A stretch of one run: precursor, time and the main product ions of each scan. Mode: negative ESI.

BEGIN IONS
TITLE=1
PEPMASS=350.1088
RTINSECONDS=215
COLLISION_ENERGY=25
202.1011 115
202.0788 999
202.0442 43
87.0084 140
END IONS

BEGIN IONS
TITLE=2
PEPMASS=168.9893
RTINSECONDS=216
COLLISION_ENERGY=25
168.9893 999
125.0183 199
125.0124 54
124.0151 77
121.0849 34
END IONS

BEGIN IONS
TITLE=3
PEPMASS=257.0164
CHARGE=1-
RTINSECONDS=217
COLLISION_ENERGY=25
202.1011 103
202.0788 999
167.0210 233
88.9877 32
END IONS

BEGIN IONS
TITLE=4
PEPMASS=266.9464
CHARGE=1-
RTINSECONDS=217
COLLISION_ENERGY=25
266.9465 35
248.9361 163
202.1073 53
202.1013 88
202.0788 999
202.0497 64
202.0448 33
165.0054 313
121.9993 83
END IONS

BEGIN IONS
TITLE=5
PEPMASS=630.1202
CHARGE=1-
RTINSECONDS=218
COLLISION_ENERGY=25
462.0935 213
202.1137 31
202.1012 107
202.0788 999
202.0499 92
END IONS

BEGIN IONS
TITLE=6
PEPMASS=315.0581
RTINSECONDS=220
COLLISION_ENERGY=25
202.8876 34
202.1073 48
202.1012 116
202.0788 999
202.0435 71
167.0210 146
END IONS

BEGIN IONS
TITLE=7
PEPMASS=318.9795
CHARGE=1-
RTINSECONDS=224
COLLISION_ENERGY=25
318.9797 375
202.8879 31
202.1137 50
202.1079 48
202.1007 95
202.0788 999
202.0385 38
168.9893 485
118.9923 205
END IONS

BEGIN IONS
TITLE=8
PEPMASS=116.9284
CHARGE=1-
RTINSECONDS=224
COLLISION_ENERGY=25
116.9282 999
99.9255 536
73.0291 111
END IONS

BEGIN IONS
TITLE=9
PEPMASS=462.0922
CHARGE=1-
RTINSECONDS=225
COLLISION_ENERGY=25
259.0133 266
202.8878 33
202.1140 38
202.1011 96
202.0788 999
202.0499 91
142.0507 30
96.9597 131
END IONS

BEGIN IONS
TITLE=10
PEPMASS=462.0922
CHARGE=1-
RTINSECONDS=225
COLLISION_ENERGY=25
259.0132 152
202.1136 33
202.1074 43
202.1012 98
202.0788 999
202.0501 67
96.9598 126
END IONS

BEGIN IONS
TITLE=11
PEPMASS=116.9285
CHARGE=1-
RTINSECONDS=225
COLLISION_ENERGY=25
116.9282 999
100.9256 107
99.9255 528
99.0083 18
73.0290 121
END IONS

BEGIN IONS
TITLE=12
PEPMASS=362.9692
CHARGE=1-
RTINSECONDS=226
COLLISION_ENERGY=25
318.9800 119
202.1011 99
202.0788 999
202.0500 80
168.9893 182
118.9923 47
END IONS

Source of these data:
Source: Homo sapiens
Mass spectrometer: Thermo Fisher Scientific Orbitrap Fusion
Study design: The study asks whether maternal vitamin D status relates to neuroactive metabolites in breast milk and in the stool of breastfed infants. Three mother-infant dyads with sufficient and three with deficient maternal serum vitamin D were compared by untargeted LC-MS/MS of milk and stool.
Material: infant stool
Clinical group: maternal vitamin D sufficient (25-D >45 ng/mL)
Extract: methanol
This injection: vitamin d status: High; chromatography: Reversed phase; Phenomenex Luna C18 (100 mm x 1 mm, 3-micron, 100 angstrom Pore)
Title: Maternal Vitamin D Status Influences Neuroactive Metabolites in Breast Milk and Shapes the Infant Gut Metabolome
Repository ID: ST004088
